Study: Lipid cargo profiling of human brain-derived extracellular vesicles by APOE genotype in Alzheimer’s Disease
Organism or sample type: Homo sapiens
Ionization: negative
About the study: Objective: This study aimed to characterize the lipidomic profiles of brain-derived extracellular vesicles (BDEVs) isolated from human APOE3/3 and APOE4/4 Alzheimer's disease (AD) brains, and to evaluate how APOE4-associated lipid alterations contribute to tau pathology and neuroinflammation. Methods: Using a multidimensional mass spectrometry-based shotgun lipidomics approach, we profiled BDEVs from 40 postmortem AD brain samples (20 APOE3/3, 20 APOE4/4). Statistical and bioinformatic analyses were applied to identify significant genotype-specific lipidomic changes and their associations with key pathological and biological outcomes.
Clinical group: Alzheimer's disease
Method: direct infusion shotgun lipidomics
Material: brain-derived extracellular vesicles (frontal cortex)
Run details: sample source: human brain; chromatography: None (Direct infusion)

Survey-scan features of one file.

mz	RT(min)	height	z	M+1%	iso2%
591.405	3.12	3.3e4	-	-	-
575.483	3.14	3.8e4	-	-	-
825.309	3.14	3.8e4	-	-	-
930.638	3.14	3.6e4	-	-	-
974.791	3.14	3.4e4	-	-	-
842.520	3.14	3.2e4	-	-	-
922.660	3.15	4.1e4	-	-	-
848.655	3.15	3.5e4	-	-	-
595.388	3.15	2.8e4	-	-	-
606.343	3.15	2.6e4	-	-	-
609.951	3.16	3.6e4	-	-	-
869.539	3.17	3.8e4	-	-	-
694.958	3.17	3.0e4	-	-	-
740.483	3.17	3.7e4	-	-	-
698.975	3.18	2.8e4	-	-	-
710.954	3.19	3.6e4	-	-	-
818.956	3.20	3.9e4	-	-	-
735.481	3.20	3.2e4	-	-	-
728.515	3.21	4.0e4	-	-	-
726.948	3.21	3.1e4	-	-	-
918.667	3.22	4.1e4	-	-	-
765.529	3.23	3.4e4	-	-	-
858.551	3.24	3.9e4	-	-	-
681.580	3.24	3.9e4	-	-	-
703.522	3.24	3.8e4	-	-	-
752.562	3.24	3.2e4	-	-	-
752.502	3.24	3.2e4	-	-	-
603.478	3.24	2.8e4	-	-	-
696.375	3.24	3.7e4	-	-	-
947.517	3.25	3.7e4	-	-	-
886.512	3.25	3.6e4	-	-	-
632.358	3.25	3.2e4	-	-	-
657.580	3.25	3.2e4	-	-	-
815.530	3.25	3.1e4	-	-	-
788.977	3.25	2.8e4	-	-	-
710.953	3.25	2.8e4	-	-	-
692.380	3.26	4.0e4	-	-	-
914.506	3.26	3.9e4	-	-	-
842.520	3.26	3.9e4	-	-	-
756.557	3.27	3.7e4	-	-	-
746.514	3.27	3.0e4	-	-	-
618.343	3.28	4.0e4	-	-	-
783.539	3.28	3.8e4	-	-	-
758.502	3.28	3.8e4	-	-	-
588.332	3.28	3.6e4	-	-	-
850.642	3.28	3.5e4	-	-	-
660.956	3.28	3.4e4	-	-	-
659.522	3.28	2.9e4	-	-	-
636.390	3.29	4.0e4	-	-	-
664.349	3.29	3.4e4	-	-	-
821.859	3.29	3.2e4	-	-	-
846.532	3.29	3.1e4	-	-	-
652.385	3.29	2.8e4	-	-	-
951.547	3.29	2.7e4	-	-	-
602.973	3.30	3.8e4	-	-	-
981.558	3.31	4.0e4	-	-	-
899.513	3.31	3.8e4	-	-	-
788.509	3.31	3.6e4	-	-	-
776.963	3.31	3.7e4	-	-	-
799.534	3.31	3.6e4	-	-	-
608.359	3.31	3.3e4	-	-	-
842.936	3.32	3.3e4	-	-	-
743.489	3.32	3.2e4	-	-	-
694.958	3.32	2.9e4	-	-	-
559.955	3.33	3.6e4	-	-	-
854.557	3.33	3.1e4	-	-	-
797.568	3.34	3.3e4	-	-	-
859.522	3.34	3.2e4	-	-	-
740.483	3.34	3.2e4	-	-	-
728.515	3.34	3.1e4	-	-	-
920.946	3.36	4.0e4	-	-	-
896.495	3.37	4.0e4	-	-	-
937.944	3.37	3.6e4	-	-	-
950.535	3.37	3.5e4	-	-	-
681.580	3.37	3.4e4	-	-	-
609.951	3.37	3.3e4	-	-	-
710.473	3.38	3.7e4	-	-	-
981.558	3.39	3.8e4	-	-	-
634.374	3.39	3.6e4	-	-	-
841.506	3.39	3.5e4	-	-	-
815.529	3.39	3.3e4	-	-	-
718.962	3.40	3.8e4	-	-	-
670.593	3.40	3.1e4	-	-	-
632.358	3.40	3.0e4	-	-	-
743.489	3.42	3.3e4	-	-	-
678.401	3.44	3.5e4	-	-	-
861.664	3.44	2.7e4	-	-	-
648.354	3.45	4.0e4	-	-	-
794.952	3.45	3.7e4	-	-	-
854.558	3.45	3.5e4	-	-	-
660.236	3.45	3.4e4	-	-	-
842.519	3.45	3.3e4	-	-	-
918.951	3.45	3.3e4	-	-	-
874.511	3.45	3.0e4	-	-	-
602.328	3.45	2.8e4	-	-	-
608.322	3.46	2.7e4	-	-	-
792.940	3.47	3.6e4	-	-	-
575.483	3.47	3.5e4	-	-	-
559.288	3.47	3.5e4	-	-	-
741.507	3.47	3.2e4	-	-	-
